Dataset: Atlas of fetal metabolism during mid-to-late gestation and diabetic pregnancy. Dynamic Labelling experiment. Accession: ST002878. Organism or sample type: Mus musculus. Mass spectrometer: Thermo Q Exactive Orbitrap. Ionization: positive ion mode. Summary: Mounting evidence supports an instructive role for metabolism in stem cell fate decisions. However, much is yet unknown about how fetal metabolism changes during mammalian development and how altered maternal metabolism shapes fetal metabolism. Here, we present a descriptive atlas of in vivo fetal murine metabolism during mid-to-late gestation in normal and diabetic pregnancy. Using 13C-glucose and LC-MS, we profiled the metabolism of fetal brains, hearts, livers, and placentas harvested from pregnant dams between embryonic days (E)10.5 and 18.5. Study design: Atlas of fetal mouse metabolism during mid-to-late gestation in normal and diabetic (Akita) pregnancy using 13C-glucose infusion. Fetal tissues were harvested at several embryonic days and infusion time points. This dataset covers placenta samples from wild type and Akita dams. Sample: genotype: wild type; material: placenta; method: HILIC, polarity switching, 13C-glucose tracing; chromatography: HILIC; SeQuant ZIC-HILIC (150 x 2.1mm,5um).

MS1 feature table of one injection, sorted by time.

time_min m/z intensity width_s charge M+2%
12.87 202.1070 3.5e3 67 - -
12.87 151.0864 3.4e3 70 - -
12.87 130.1226 2.9e3 40 - -
12.92 278.9025 1.2e4 152 - -
12.92 112.1084 1.1e4 60 - -
12.92 710.0755 4.6e3 80 - -
12.92 98.9845 4.0e3 70 - -
12.92 103.1233 3.6e3 26 - -
12.92 175.1479 2.9e3 26 - -
12.92 291.1695 2.9e3 26 - -
12.98 88.0762 1.0e5 47 - -
12.98 317.9417 4.8e3 67 - -
12.98 264.8888 3.7e3 29 - -
12.98 131.1178 3.0e3 37 - -
12.98 138.0661 2.9e3 30 - -
13.03 252.1627 2.7e4 20 - -
13.03 112.1164 1.2e4 133 - -
13.03 322.9096 9.0e3 159 - -
13.03 121.1053 5.3e3 123 - -
13.03 236.0809 4.1e3 127 - -
13.03 262.1431 4.0e3 134 - -
13.03 183.1379 3.9e3 103 - -
13.03 176.9613 3.4e3 47 - -
13.08 210.1853 3.7e3 56 - -
13.14 313.9825 6.1e3 129 - -
13.14 100.0873 3.8e3 100 - -
13.19 193.0945 8.3e4 120 1 -
13.19 92.0710 3.8e3 97 - -
13.19 186.1489 3.7e3 40 - -
13.19 171.1204 3.6e3 107 - -
13.19 170.1287 2.9e3 21 - -
13.25 209.0685 2.0e4 110 - -
13.25 112.0759 8.3e3 48 - -
13.25 335.1568 7.1e3 190 - -
13.25 212.0745 4.9e3 23 - -
13.25 292.0350 4.0e3 51 - -
13.25 496.8685 3.5e3 87 - -
13.25 145.0970 3.4e3 34 - -
13.31 303.9024 5.9e3 142 - -
13.31 140.1068 3.8e3 134 - -
13.31 152.0704 3.8e3 127 - -
13.37 119.0856 8.3e3 218 - -
13.37 112.1180 4.0e3 38 - -
13.37 317.9332 3.4e3 70 - -
13.37 223.1687 2.9e3 27 - -
13.43 335.9438 4.5e3 64 - -
13.43 240.1701 3.8e3 31 - -
13.43 324.8982 3.4e3 17 - -
13.43 113.1187 3.4e3 58 - -
13.43 251.9777 3.3e3 103 - -
13.48 280.2629 9.2e3 34 - -
13.48 203.0524 5.1e3 140 - -
13.48 124.0757 4.8e3 179 - -
13.48 151.0752 3.7e3 24 - -
13.48 178.0351 3.2e3 51 - -
13.48 288.1436 3.1e3 21 - -
13.54 382.8758 1.6e4 152 1 -
13.54 378.8995 1.1e4 143 - -
13.54 140.9589 9.2e3 156 - -
13.54 240.9179 4.7e3 120 - -
13.54 395.9186 4.2e3 74 - -
13.54 168.1382 3.8e3 124 - -
13.54 138.0912 3.8e3 87 - -
13.54 152.1069 3.7e3 104 - -
13.54 168.1017 3.1e3 27 - -
13.59 304.8988 1.8e4 155 - -
13.59 202.0682 1.3e4 143 - -
13.59 174.0007 1.2e4 162 - -
13.59 112.1084 1.0e4 84 - -
13.59 97.0400 4.0e3 134 - -
13.59 370.1850 2.8e3 24 - -
13.65 311.9442 1.9e4 146 - -
13.65 257.9672 1.2e4 159 - -
13.65 338.9072 5.6e3 126 - -
13.65 229.1989 3.9e3 143 - -
13.65 182.1174 3.5e3 104 - -
13.65 116.1071 3.2e3 24 - -
13.71 293.9335 8.9e3 149 - -
13.71 404.8578 7.2e3 159 - -
13.71 364.8649 4.3e3 77 - -
13.71 434.0374 3.7e3 93 - -
13.71 124.0870 3.6e3 83 - -
13.71 227.2005 3.3e3 24 - -
13.76 88.0761 1.1e5 17 - -
13.76 233.9671 2.4e4 152 - -
13.76 452.8795 1.4e4 152 - -
13.76 375.9020 6.7e3 143 - -
13.76 545.9970 5.0e3 107 - -
13.76 212.1146 5.0e3 137 - -
13.76 177.1272 4.8e3 150 - -
13.76 381.8792 4.2e3 90 - -
13.76 221.0167 3.7e3 107 - -
13.76 275.9431 3.5e3 67 - -
13.76 353.9197 3.3e3 67 - -
13.76 99.0444 3.1e3 57 - -
13.76 312.9436 3.1e3 54 - -
13.82 198.0008 1.7e4 165 - -
13.82 334.9101 6.1e3 155 - -
13.82 390.8762 5.6e3 123 - -
13.82 185.1172 4.0e3 157 - -
13.82 81.0259 3.9e3 63 - -
13.82 165.0909 3.7e3 37 - -
13.82 542.8144 3.0e3 63 - -
13.82 153.0505 2.8e3 37 - -
13.88 351.9366 1.7e4 143 - -
13.88 215.0765 8.5e3 172 - -
13.88 274.9934 8.2e3 156 - -
13.88 209.1538 3.0e3 58 - -
13.88 120.0557 3.0e3 30 - -
13.93 218.9360 8.0e3 152 - -
13.93 81.0704 5.8e3 209 - -
13.93 280.9829 5.8e3 139 - -
13.93 663.9660 3.2e3 40 - -
13.99 197.0168 1.2e4 172 - -
13.99 212.1172 4.0e3 33 - -
13.99 157.9883 3.5e3 53 - -
13.99 137.0248 3.2e3 47 - -
14.04 212.0752 5.2e3 40 - -
14.04 133.1011 3.7e3 147 - -
14.04 185.1534 3.6e3 47 - -
14.04 277.9569 3.6e3 81 - -
14.04 213.0358 3.3e3 53 - -
14.04 193.0020 2.8e3 37 - -
14.04 157.1222 2.7e3 20 - -
14.10 116.9621 3.3e3 23 - -
14.10 175.1479 3.1e3 57 - -
14.10 710.2183 3.0e3 20 - -
14.15 352.9205 2.1e4 149 - -
14.15 375.9364 1.2e4 152 - -
14.15 73.0847 1.0e4 177 - -
14.15 112.0758 6.7e3 26 - -
14.15 163.0751 5.5e3 212 - -
14.15 332.1843 4.0e3 71 - -
14.15 93.0703 3.4e3 97 - -
14.15 118.0820 3.3e3 26 - -
14.21 129.0910 3.2e3 33 - -
14.21 130.1226 3.1e3 47 - -
14.26 88.0761 9.9e4 56 - -
14.26 89.1078 5.7e4 87 - -
14.26 244.9322 1.6e4 162 - -
14.26 426.8395 4.3e3 63 - -
14.26 244.1326 3.2e3 134 - -
14.26 244.1903 2.7e3 67 - -
14.32 144.9273 8.5e4 107 - -
14.32 274.9435 2.8e4 143 - -
14.32 438.8404 1.5e4 91 1 -
14.32 297.9595 1.2e4 162 - -
14.32 212.0779 7.1e3 60 - -
14.32 376.8993 4.5e3 67 - -
14.32 116.0820 4.4e3 20 - -
14.32 250.9937 3.8e3 100 - -
14.32 171.1014 3.4e3 16 - -
14.32 585.9891 3.3e3 57 - -
14.32 240.1702 3.1e3 50 - -
14.32 158.0964 2.8e3 26 - -
14.32 143.0701 2.8e3 23 - -
14.32 118.0908 2.7e3 23 - -
14.37 374.9025 4.2e4 124 - -
14.37 273.9595 9.0e3 133 - -
14.37 79.0242 8.5e3 30 - -
14.37 196.9668 8.1e3 130 - -
14.37 96.0448 4.4e3 97 - -
14.37 149.0959 2.6e3 17 - -
14.43 256.9330 6.1e3 117 - -
14.43 186.1853 3.0e3 17 - -
14.48 312.8992 3.8e3 57 - -
14.48 259.1685 3.2e3 47 - -
14.48 186.1488 3.0e3 43 - -
14.54 158.1650 7.4e4 47 1 -
14.54 422.8646 9.5e3 94 - -
14.54 360.8634 9.3e3 70 - -
14.54 300.8844 8.0e3 149 - -
14.54 344.8913 7.7e3 133 - -
14.54 219.9827 6.9e3 146 - -
14.54 460.8220 6.0e3 53 - -
14.54 326.8805 5.7e3 140 - -
14.59 164.9203 6.5e3 169 - -
14.59 264.8887 5.0e3 77 - -
14.59 306.9068 4.9e3 20 - -
14.59 115.1231 3.8e3 30 - -
14.59 264.1586 2.8e3 23 - -
14.65 89.1078 6.2e4 90 - -
14.65 164.9299 3.8e4 182 - -
14.65 296.9254 3.0e4 90 1 -
14.65 378.8741 9.8e3 76 - -
14.65 160.9012 6.7e3 101 - -
14.65 466.8281 5.5e3 30 - -
14.65 238.1795 4.8e3 130 - -
14.65 382.8453 4.5e3 46 - -
14.65 255.0686 4.3e3 30 - -
14.65 123.9644 3.9e3 140 - -
14.65 202.8855 3.8e3 60 - -
14.65 138.0912 3.7e3 20 - -
14.65 544.8044 3.6e3 27 - -
14.65 278.9146 3.5e3 40 - -
14.65 254.1743 3.2e3 27 - -
14.71 266.9140 1.4e4 77 - -
14.71 362.8969 9.7e3 50 - -
14.71 444.8471 5.8e3 106 - -
14.71 141.1385 4.7e3 40 - -
